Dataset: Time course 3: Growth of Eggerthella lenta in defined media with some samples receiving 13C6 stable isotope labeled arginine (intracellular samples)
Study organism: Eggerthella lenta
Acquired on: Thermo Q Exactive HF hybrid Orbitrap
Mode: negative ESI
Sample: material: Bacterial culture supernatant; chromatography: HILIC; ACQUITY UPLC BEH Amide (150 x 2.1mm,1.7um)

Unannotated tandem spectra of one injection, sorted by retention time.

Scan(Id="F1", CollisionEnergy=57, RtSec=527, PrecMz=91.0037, mz=np.array([79.1896, 76.7786, 73.7520, 69.6864, 69.1719, 60.1366, 58.7691, 56.9219, 52.1341]), intensity=np.array([100, 81, 81, 95, 93, 92, 88, 77, 82]))

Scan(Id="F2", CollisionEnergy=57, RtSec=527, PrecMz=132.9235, mz=np.array([132.9233, 116.9205, 115.9207, 115.8970, 99.9259]), intensity=np.array([5, 4, 100, 2, 13]))

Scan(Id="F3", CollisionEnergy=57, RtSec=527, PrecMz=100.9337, mz=np.array([100.9328, 86.0130, 83.8761]), intensity=np.array([100, 57, 55]))

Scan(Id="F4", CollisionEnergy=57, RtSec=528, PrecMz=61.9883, mz=np.array([61.9883]), intensity=np.array([100]))

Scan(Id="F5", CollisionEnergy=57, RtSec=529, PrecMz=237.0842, mz=np.array([90.7678, 88.1500, 80.4236, 73.3688, 61.9883]), intensity=np.array([2, 2, 2, 2, 100]))

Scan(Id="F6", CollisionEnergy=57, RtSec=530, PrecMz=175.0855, mz=np.array([133.0875, 132.1132, 132.0865, 131.0827]), intensity=np.array([3, 1, 100, 31]))

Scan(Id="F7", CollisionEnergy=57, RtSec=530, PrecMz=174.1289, mz=np.array([132.0868, 131.1058, 131.0826]), intensity=np.array([2, 2, 100]))

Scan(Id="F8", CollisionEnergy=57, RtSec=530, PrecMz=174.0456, mz=np.array([132.0865, 131.1119, 131.0826, 131.0593]), intensity=np.array([3, 2, 100, 1]))

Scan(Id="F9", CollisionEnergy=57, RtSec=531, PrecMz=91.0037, mz=np.array([87.2440, 73.0059, 68.0494]), intensity=np.array([95, 100, 94]))

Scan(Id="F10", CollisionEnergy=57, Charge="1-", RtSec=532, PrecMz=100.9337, mz=np.array([100.9463, 100.9331, 100.9260, 99.9468, 99.9259]), intensity=np.array([1, 1, 5, 1, 100]))

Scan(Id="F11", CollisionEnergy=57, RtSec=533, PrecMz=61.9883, mz=np.array([61.9883]), intensity=np.array([100]))

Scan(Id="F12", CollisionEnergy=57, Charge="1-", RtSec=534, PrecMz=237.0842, mz=np.array([155.1399, 119.3901, 116.9281, 79.8560, 73.5814, 61.9883]), intensity=np.array([2, 2, 2, 2, 2, 100]))
